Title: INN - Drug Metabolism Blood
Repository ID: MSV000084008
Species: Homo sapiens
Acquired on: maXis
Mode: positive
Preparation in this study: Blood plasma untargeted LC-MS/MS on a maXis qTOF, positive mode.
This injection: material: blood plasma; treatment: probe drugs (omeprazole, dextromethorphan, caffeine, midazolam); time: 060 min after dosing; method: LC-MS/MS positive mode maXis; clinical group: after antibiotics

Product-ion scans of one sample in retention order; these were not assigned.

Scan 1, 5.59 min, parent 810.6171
- 184.071, 100
- 185.076, 12
- 808.591, 11
- 807.565, 11
- 806.577, 8
- 624.512, 7
- 146.980, 6
- 673.175, 5
- 748.484, 5
- 515.376, 5
- 625.520, 5
- 330.114, 5
- 372.795, 4
- 807.388, 4

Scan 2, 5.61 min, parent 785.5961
- 184.073, 100
- 785.588, 19
- 185.072, 6
- 783.575, 5
- 782.572, 5

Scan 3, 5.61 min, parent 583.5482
- 583.544, 100
- 361.236, 63
- 299.139, 48
- 293.259, 39
- 362.163, 35
- 190.910, 29
- 187.108, 29
- 565.487, 28
- 498.297, 27
- 506.335, 27
- 323.264, 26
- 581.296, 25
- 216.920, 23
- 567.464, 23
- 491.336, 22
- 367.202, 21
- 415.146, 21
- 391.185, 20
- 482.291, 20
- 221.122, 20
- 547.795, 20
- 565.380, 20
- 365.151, 19
- 197.115, 18
- 269.149, 18
- 329.229, 18
- 492.311, 17
- 264.111, 16

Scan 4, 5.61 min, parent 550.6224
- 550.627, 100
- 547.406, 25
- 295.112, 13
- 515.311, 12
- 199.025, 11
- 531.392, 10
- 338.306, 10
- 267.000, 9
- 276.114, 9
- 381.281, 9
- 486.180, 9
- 515.368, 9
- 491.248, 8
- 258.089, 8
- 481.139, 8
- 263.133, 8
- 361.302, 8
- 123.118, 7
- 353.921, 7
- 181.125, 7
- 447.116, 7
- 285.268, 6
- 332.296, 6
- 298.350, 6
- 548.391, 5
- 207.891, 5
- 221.190, 5
- 406.249, 5

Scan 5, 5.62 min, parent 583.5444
- 583.540, 100
- 466.397, 56
- 247.956, 55
- 478.327, 51
- 361.236, 50
- 569.699, 49
- 400.223, 48
- 225.112, 44
- 387.229, 41
- 415.390, 41
- 513.426, 41
- 515.220, 41
- 395.304, 40
- 465.156, 38
- 105.068, 36
- 175.988, 35
- 311.293, 35
- 177.021, 32
- 207.025, 32
- 519.270, 32
- 273.975, 29
- 300.141, 29
- 543.034, 29
- 363.175, 25
- 422.362, 25
- 500.664, 24
- 547.273, 21
- 581.370, 21

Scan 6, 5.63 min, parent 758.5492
- 184.072, 100
- 185.074, 6

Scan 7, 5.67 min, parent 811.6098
- 184.073, 100
- 808.580, 32
- 811.607, 28
- 809.585, 12
- 185.075, 11
- 750.556, 7
- 807.573, 7
- 86.094, 5
- 341.062, 5
- 689.309, 5
- 111.058, 5
- 559.478, 4
- 411.061, 4
- 550.352, 4
- 558.274, 4
- 242.849, 4
- 519.072, 4

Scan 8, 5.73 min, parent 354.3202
- 331.301, 100
- 313.294, 49
- 354.322, 24
- 131.089, 15
- 77.008, 14
- 332.299, 13
- 111.062, 8
- 139.146, 7
- 117.078, 7
- 349.322, 7
- 81.069, 7
- 333.302, 7
- 115.075, 6
- 146.102, 6
- 309.130, 6
- 330.119, 5
- 145.098, 5
- 314.183, 5
- 95.085, 5
- 137.138, 5
- 95.019, 5
- 113.076, 5
- 253.022, 5
- 89.042, 4
- 121.065, 4
- 315.294, 4
- 318.210, 4
- 129.070, 4

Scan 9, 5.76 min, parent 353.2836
- 353.282, 100
- 147.086, 7
- 141.109, 6
- 117.069, 6
- 129.074, 6
- 187.041, 5
- 142.111, 5
- 331.315, 5
- 240.222, 5
- 306.845, 5
- 313.172, 5
- 351.212, 5
- 170.158, 4
- 254.861, 4
- 277.287, 4
- 313.289, 4
- 121.069, 4
- 123.118, 4
- 349.308, 4
- 124.048, 3
- 295.273, 3
- 337.993, 2

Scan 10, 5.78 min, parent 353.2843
- 351.257, 100
- 351.173, 96
- 331.301, 72
- 83.088, 55
- 187.068, 51
- 145.107, 47
- 165.095, 47
- 313.287, 47
- 113.077, 45
- 192.109, 40
- 254.143, 40
- 209.079, 39
- 295.284, 38
- 350.850, 34
- 197.128, 31
- 329.328, 31
- 269.036, 30
- 101.041, 27
- 351.722, 27
- 261.080, 25
- 284.993, 24
- 283.104, 22

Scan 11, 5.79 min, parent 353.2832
- 353.281, 100
- 313.293, 11
- 295.154, 10
- 331.298, 9
- 99.059, 8
- 295.279, 7
- 147.083, 7
- 223.208, 6
- 247.135, 6
- 259.165, 5
- 113.079, 5
- 218.926, 5
- 278.137, 5
- 265.107, 5
- 351.209, 5
- 167.070, 5
- 149.097, 5
- 195.093, 4
- 295.304, 4
- 305.152, 4
- 179.843, 4
- 95.015, 4
- 283.813, 3
- 310.128, 3
- 332.316, 3

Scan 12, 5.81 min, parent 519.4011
- 239.162, 100
- 519.402, 48
- 303.226, 17
- 240.175, 6
- 517.390, 6
- 322.246, 5
- 240.164, 5
- 414.963, 5
- 195.013, 5
- 211.030, 4

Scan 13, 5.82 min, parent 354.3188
- 331.303, 100
- 313.290, 64
- 354.322, 64
- 77.008, 36
- 332.301, 24
- 131.090, 22
- 129.076, 19
- 295.276, 17
- 117.069, 14
- 339.243, 13
- 207.219, 13
- 149.135, 11
- 227.128, 11
- 287.268, 11
- 135.081, 10
- 310.308, 10
- 313.245, 10
- 239.219, 10
- 127.113, 9
- 113.077, 9
- 207.097, 8
- 107.054, 8
- 99.112, 8
- 285.144, 8
- 79.022, 7
- 314.293, 7
- 146.108, 7
- 321.258, 7

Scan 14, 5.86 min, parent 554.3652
- 551.630, 100
- 468.220, 15
- 515.019, 15
- 394.814, 14
- 445.396, 14
- 251.128, 14
- 551.489, 13
- 353.201, 12
- 552.631, 11
- 341.334, 11
- 305.152, 10
- 350.324, 9
- 381.162, 9
- 552.278, 9
- 551.565, 9
- 402.743, 8
- 552.305, 8
- 315.821, 8
- 465.054, 7
- 512.971, 7
- 519.288, 7
- 499.460, 7
- 310.865, 6
- 388.768, 6
- 552.528, 6
- 461.288, 5
- 497.348, 5
- 552.210, 5

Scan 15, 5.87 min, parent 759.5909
- 184.072, 100
- 185.076, 7

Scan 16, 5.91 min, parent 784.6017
- 184.073, 100
- 782.566, 10
- 185.073, 5

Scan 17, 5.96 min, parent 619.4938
- 619.494, 100
- 540.011, 27
- 617.482, 24
- 339.251, 19
- 331.955, 9
- 455.981, 7
- 415.981, 7
- 558.005, 6
- 289.946, 6
- 413.977, 6
- 617.393, 6
- 339.290, 6
- 340.251, 6
- 477.994, 6
- 616.460, 6
- 472.170, 5
- 397.853, 5
- 309.956, 5
- 227.930, 5
- 360.335, 5
- 334.806, 5
- 337.247, 4
- 350.955, 4
- 352.016, 4
- 110.073, 4
- 248.979, 4
- 303.152, 4
- 214.991, 4

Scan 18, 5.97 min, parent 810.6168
- 184.073, 100
- 808.579, 33
- 807.569, 18
- 806.569, 13
- 625.513, 12
- 146.981, 8
- 624.517, 7
- 750.514, 6
- 641.467, 6
- 747.507, 6
- 623.514, 5
- 808.669, 5
- 80.949, 5

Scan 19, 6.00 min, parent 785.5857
- 184.072, 100
- 785.591, 15
- 185.077, 5

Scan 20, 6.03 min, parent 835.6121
- 184.073, 100
- 835.602, 19
- 832.602, 8
- 125.000, 7
- 575.505, 7
- 833.652, 5
- 342.776, 5
- 186.078, 4
- 576.504, 4

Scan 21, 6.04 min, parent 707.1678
- 707.167, 100
- 430.090, 6
- 356.065, 6
- 372.095, 6
- 447.131, 5
- 373.095, 5
- 329.777, 4
- 185.073, 3
- 244.841, 3
- 363.019, 3
- 704.714, 3
- 335.038, 3
- 705.605, 3
- 488.695, 3
- 545.934, 3
- 222.834, 3
- 400.735, 3
- 499.240, 3
- 102.099, 3
- 689.373, 3
- 298.070, 3
- 299.062, 3
- 313.318, 3
- 346.048, 3
- 406.970, 3
- 639.399, 3
- 123.117, 3
- 252.968, 3

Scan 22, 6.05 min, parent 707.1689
- 707.169, 100
- 355.069, 4
- 432.087, 4
- 429.087, 3
- 356.066, 3
- 371.101, 3
- 224.060, 3
- 297.079, 2
- 373.102, 2
- 651.223, 2
- 378.730, 2
- 704.911, 2
- 121.065, 2
- 285.010, 2
- 263.057, 2
- 223.059, 2
- 129.990, 2
- 405.909, 2
- 431.067, 2
- 225.056, 1
- 282.044, 1
- 447.121, 1
- 359.028, 1
- 373.048, 1
- 125.096, 1
- 184.072, 1
- 298.029, 1
- 359.063, 1

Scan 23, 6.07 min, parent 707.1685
- 707.169, 100
- 357.070, 5
- 371.096, 3
- 268.996, 3
- 431.082, 3
- 326.876, 3
- 445.114, 2
- 429.092, 2
- 223.061, 2
- 225.060, 2
- 80.948, 2
- 355.076, 2
- 356.070, 2
- 373.114, 2
- 430.105, 2
- 428.742, 2
- 484.924, 2
- 342.007, 2
- 563.542, 2
- 281.052, 2
- 375.054, 2
- 437.185, 2
- 360.039, 2
- 298.077, 2
- 358.068, 2
- 447.001, 2
- 647.604, 2
- 299.082, 2

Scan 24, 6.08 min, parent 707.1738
- 707.169, 100
- 355.065, 9
- 80.949, 8
- 356.067, 6
- 663.447, 4
- 644.012, 4
- 361.027, 4
- 371.817, 4
- 149.045, 4
- 360.029, 4
- 184.071, 3
- 522.651, 3
- 222.058, 3
- 372.102, 3
- 424.722, 3
- 508.988, 3
- 564.543, 3
- 380.762, 3
- 626.017, 3
- 400.734, 3
- 537.676, 3
- 412.787, 2
- 431.090, 2
- 463.685, 2
- 196.954, 2
- 509.376, 2
- 536.105, 2
- 170.058, 2

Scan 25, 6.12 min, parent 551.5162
- 216.923, 100
- 282.276, 59
- 184.891, 49
- 257.035, 42
- 281.282, 40
- 368.875, 39
- 499.431, 39
- 80.949, 37
- 217.076, 37
- 82.945, 36
- 492.398, 36
- 149.949, 34
- 535.509, 34
- 548.602, 33
- 294.103, 32
- 161.971, 31
- 346.204, 30
- 437.192, 30
- 299.288, 29
- 502.418, 29
- 297.299, 27
- 483.300, 27
- 310.343, 26
- 247.985, 24
- 549.364, 24
- 196.858, 23
- 262.928, 22
- 455.363, 22

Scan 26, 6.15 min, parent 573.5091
- 232.189, 100
- 321.100, 90
- 198.190, 85
- 199.009, 78
- 82.940, 76
- 570.437, 73
- 293.212, 71
- 279.248, 68
- 503.122, 68
- 288.305, 66
- 467.177, 66
- 571.409, 63
- 537.477, 61
- 387.245, 59
- 396.249, 59
- 548.879, 59
- 328.996, 54
- 197.005, 51
- 510.168, 49
- 539.112, 49
- 529.173, 41
- 533.234, 41

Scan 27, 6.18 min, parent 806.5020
- 184.073, 100
- 747.503, 16
- 748.503, 13
- 624.510, 10
- 749.521, 9
- 86.099, 9
- 220.181, 9
- 146.984, 9
- 623.509, 8
- 470.990, 7
- 284.871, 7
- 340.352, 7
- 625.532, 7
- 602.524, 7
- 538.654, 7
- 640.208, 7
- 640.945, 7
- 804.655, 7
- 521.314, 6
- 80.948, 6
- 387.259, 6
- 603.506, 6
- 759.325, 6
- 459.010, 6
- 704.351, 5
- 747.440, 5
- 802.538, 5
- 442.287, 5

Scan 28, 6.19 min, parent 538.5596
- 282.279, 100
- 299.304, 35
- 281.294, 24
- 283.281, 22
- 300.313, 8

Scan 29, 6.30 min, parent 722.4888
- 685.435, 100
- 551.335, 13
- 607.395, 12
- 663.453, 11
- 284.812, 10
- 495.263, 10
- 686.447, 9
- 551.286, 7
- 686.035, 7
- 652.214, 6
- 686.402, 6
- 364.186, 6
- 121.953, 6
- 392.301, 6
- 536.032, 6
- 608.404, 6
- 687.445, 5
- 517.738, 5
- 685.525, 5
- 384.928, 5
- 439.212, 5
- 184.070, 5
- 286.898, 5
- 307.261, 5
- 338.333, 5
- 382.966, 5
- 501.043, 5
- 687.396, 5

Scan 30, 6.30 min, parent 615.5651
- 80.949, 100
- 339.162, 57
- 235.215, 54
- 399.011, 49
- 512.972, 47
- 100.956, 46
- 572.974, 46
- 355.229, 45
- 373.820, 45
- 505.502, 45
- 206.923, 43
- 264.933, 43
- 334.808, 43
- 363.796, 43
- 300.068, 39
- 336.902, 39
- 501.471, 39
- 611.914, 39
- 90.976, 36
- 189.903, 35
- 287.921, 34
- 293.874, 34
- 107.969, 32
- 380.767, 32
- 576.991, 32
- 219.900, 31
- 336.744, 31
- 559.516, 31

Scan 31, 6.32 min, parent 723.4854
- 685.437, 100
- 686.440, 30
- 663.454, 20
- 687.443, 9
- 495.261, 8
- 608.393, 8
- 551.321, 6
- 552.329, 5
- 607.393, 4

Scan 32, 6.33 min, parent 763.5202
- 184.074, 100
- 101.072, 75
- 760.583, 24
- 759.582, 22
- 102.076, 15
- 760.654, 11
- 761.588, 10
- 238.851, 10
- 186.086, 8
- 206.877, 8
- 489.065, 8
- 80.949, 7
- 430.692, 7
- 103.072, 7
- 243.945, 7
- 539.312, 7
- 645.373, 7
- 459.087, 6
- 196.861, 6
- 371.105, 6
- 540.840, 6
- 461.719, 6
- 245.900, 5
- 280.869, 5
- 557.009, 5
- 586.085, 5
- 598.802, 5
- 643.522, 5

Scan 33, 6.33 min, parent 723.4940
- 685.436, 100
- 686.442, 30
- 663.461, 14
- 664.457, 10
- 607.396, 8
- 383.137, 6
- 551.331, 5
- 495.257, 5
- 687.445, 5

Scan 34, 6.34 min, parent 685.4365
- 685.437, 100
- 682.342, 1

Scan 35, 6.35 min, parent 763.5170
- 101.071, 100
- 184.074, 61
- 760.591, 28
- 185.073, 20
- 759.572, 13
- 100.116, 12
- 285.116, 10
- 240.956, 9
- 300.794, 8
- 577.448, 8
- 761.583, 8
- 560.877, 7
- 539.417, 7
- 663.433, 7
- 242.854, 7
- 503.431, 6
- 307.874, 6
- 728.813, 6
- 216.928, 6
- 269.194, 6
- 466.884, 6
- 663.471, 6
- 566.963, 6
- 641.487, 6
- 647.509, 6
- 761.491, 5
- 119.956, 5
- 529.113, 5

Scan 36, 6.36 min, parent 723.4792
- 685.436, 100
- 686.440, 32
- 663.459, 17
- 664.451, 7
- 495.264, 6
- 607.392, 6
- 687.439, 5

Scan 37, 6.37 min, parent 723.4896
- 685.435, 100
- 686.441, 38
- 663.456, 24
- 551.330, 9
- 607.393, 7
- 495.262, 7
- 664.460, 6
- 687.446, 5

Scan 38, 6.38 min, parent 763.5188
- 184.075, 100
- 101.072, 77
- 760.577, 26
- 185.076, 12
- 104.073, 11
- 264.851, 9
- 125.003, 8
- 761.604, 8
- 379.121, 8
- 189.047, 8
- 263.065, 8
- 429.129, 8
- 579.948, 8
- 123.053, 7
- 509.394, 7
- 525.963, 7
- 668.797, 7
- 396.978, 7
- 184.048, 7
- 197.930, 7
- 476.402, 7
- 738.793, 7
- 211.028, 7
- 412.171, 7
- 639.244, 7
- 344.004, 6
- 389.775, 6
- 466.708, 6

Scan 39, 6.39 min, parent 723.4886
- 685.437, 100
- 686.440, 31
- 663.454, 20
- 664.459, 8
- 607.391, 7
- 551.326, 5
- 687.439, 4

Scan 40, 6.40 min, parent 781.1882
- 781.189, 100
- 184.073, 45
- 372.104, 14
- 357.070, 8
- 356.073, 7
- 299.061, 7
- 721.471, 7
- 505.118, 6
- 297.098, 5
- 447.131, 5
- 146.981, 5
- 355.068, 5
- 575.501, 5
- 124.088, 4
- 414.729, 4
- 663.475, 4
- 448.108, 4
- 597.504, 4
- 446.127, 4
- 430.094, 4
- 297.043, 4
- 489.110, 4
- 316.969, 4
- 206.891, 3
- 389.305, 3
- 452.723, 3
- 640.091, 3
- 299.012, 3

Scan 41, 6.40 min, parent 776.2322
- 223.063, 100
- 371.100, 94
- 355.071, 88
- 184.073, 71
- 372.100, 70
- 772.576, 55
- 445.118, 51
- 356.069, 42
- 429.090, 37
- 359.031, 34
- 372.066, 32
- 374.096, 30
- 774.654, 28
- 116.083, 26
- 281.047, 25
- 299.061, 25
- 357.061, 25
- 446.109, 24
- 773.580, 24
- 298.075, 23
- 726.176, 22
- 288.890, 21
- 447.116, 21
- 300.059, 19
- 342.758, 19
- 753.460, 19
- 216.915, 18
- 302.796, 18

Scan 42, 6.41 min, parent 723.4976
- 685.436, 100
- 686.440, 32
- 663.456, 14
- 687.438, 9
- 607.398, 8
- 608.391, 7
- 664.460, 7
- 495.266, 6
- 551.329, 6

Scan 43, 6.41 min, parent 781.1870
- 781.185, 100
- 184.072, 53
- 357.070, 6
- 446.119, 6
- 372.098, 6
- 371.095, 5
- 373.093, 5
- 124.088, 4
- 356.072, 4
- 224.066, 3
- 355.066, 3
- 86.097, 3
- 286.014, 3
- 598.486, 2
- 297.089, 2
- 299.062, 2
- 397.309, 2
- 599.502, 2
- 374.091, 2
- 358.061, 2
- 520.132, 2
- 198.136, 2

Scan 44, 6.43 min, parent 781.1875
- 781.189, 100
- 184.073, 49
- 371.099, 11
- 373.100, 9
- 445.125, 8
- 355.070, 8
- 223.062, 8
- 185.075, 7
- 372.102, 7
- 356.066, 6
- 446.130, 5
- 281.846, 4
- 600.510, 4
- 343.015, 4
- 301.060, 4
- 282.053, 4
- 357.063, 3
- 82.947, 3
- 723.485, 3
- 283.055, 3
- 298.997, 3
- 453.741, 3
- 384.689, 3
- 365.009, 3
- 167.056, 3
- 235.166, 3
- 371.271, 3
- 266.895, 3

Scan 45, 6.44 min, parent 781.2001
- 184.071, 100
- 223.065, 11
- 267.003, 10
- 371.104, 10
- 297.083, 9
- 597.496, 8
- 298.082, 7
- 446.120, 7
- 357.058, 7
- 601.528, 6
- 721.494, 6
- 112.937, 6
- 149.035, 6
- 778.542, 6
- 372.103, 5
- 609.271, 5
- 331.023, 5
- 355.077, 5
- 723.476, 5
- 264.857, 5
- 336.803, 5
- 450.106, 5
- 190.969, 5
- 599.491, 5
- 737.444, 5
- 384.836, 5
- 405.804, 5
- 454.997, 5

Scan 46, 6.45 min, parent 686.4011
- 176.049, 100
- 645.026, 100
- 684.390, 98
- 257.851, 91
- 479.000, 91
- 552.360, 87
- 413.277, 84
- 663.027, 84
- 651.203, 82
- 679.725, 80
- 236.989, 78
- 546.877, 78
- 296.783, 76
- 450.733, 76
- 190.911, 73
- 391.332, 73
- 284.807, 71
- 291.902, 71
- 326.965, 69
- 621.891, 69
- 226.947, 67
- 271.096, 67
- 405.233, 67
- 194.194, 64
- 169.045, 62
- 319.903, 62
- 613.896, 62
- 461.690, 60

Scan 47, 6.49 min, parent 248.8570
- 124.087, 100
- 80.949, 12
- 125.084, 10
- 82.945, 5
- 247.164, 4
- 165.113, 4

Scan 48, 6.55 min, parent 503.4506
- 503.455, 100
- 132.988, 18
- 335.079, 11
- 501.393, 11
- 206.892, 10
- 190.899, 9
- 254.821, 9
- 500.334, 9
- 477.391, 9
- 82.947, 9
- 80.949, 8
- 332.723, 8
- 282.818, 7
- 337.192, 6
- 443.005, 6
- 165.927, 6
- 465.784, 6
- 481.186, 6
- 501.363, 6
- 244.848, 5
- 342.760, 5
- 339.157, 4

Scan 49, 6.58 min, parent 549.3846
- 549.385, 100
- 298.343, 46
- 321.119, 31
- 258.823, 30
- 494.002, 28
- 200.868, 28
- 358.871, 28
- 190.913, 26
- 268.044, 25
- 546.346, 25
- 299.353, 23
- 476.965, 23
- 546.067, 22
- 255.934, 20
- 184.888, 20
- 294.934, 20
- 512.951, 20
- 236.973, 19
- 385.191, 19
- 207.097, 18
- 234.028, 18
- 332.958, 18
- 216.924, 18
- 400.729, 18
- 522.956, 18
- 80.946, 15
- 493.283, 12
- 547.435, 12

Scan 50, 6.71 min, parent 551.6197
- 515.262, 100
- 296.888, 98
- 497.366, 88
- 397.965, 83
- 391.333, 79
- 344.868, 71
- 378.136, 71
- 227.127, 69
- 258.818, 69
- 409.256, 69
- 497.410, 69
- 381.288, 67
- 430.976, 67
- 353.146, 64
- 487.438, 64
- 406.965, 62
- 528.365, 62
- 249.078, 60
- 322.811, 60
- 509.022, 60
- 513.357, 60
- 189.888, 55
- 232.891, 55
- 466.909, 55
- 298.348, 52
- 499.484, 52
- 326.876, 50
- 393.870, 50

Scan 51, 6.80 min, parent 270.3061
- 156.016, 100
- 100.078, 81
- 80.949, 79
- 254.242, 67
- 243.973, 57
- 268.259, 55
- 259.980, 52
- 82.947, 50
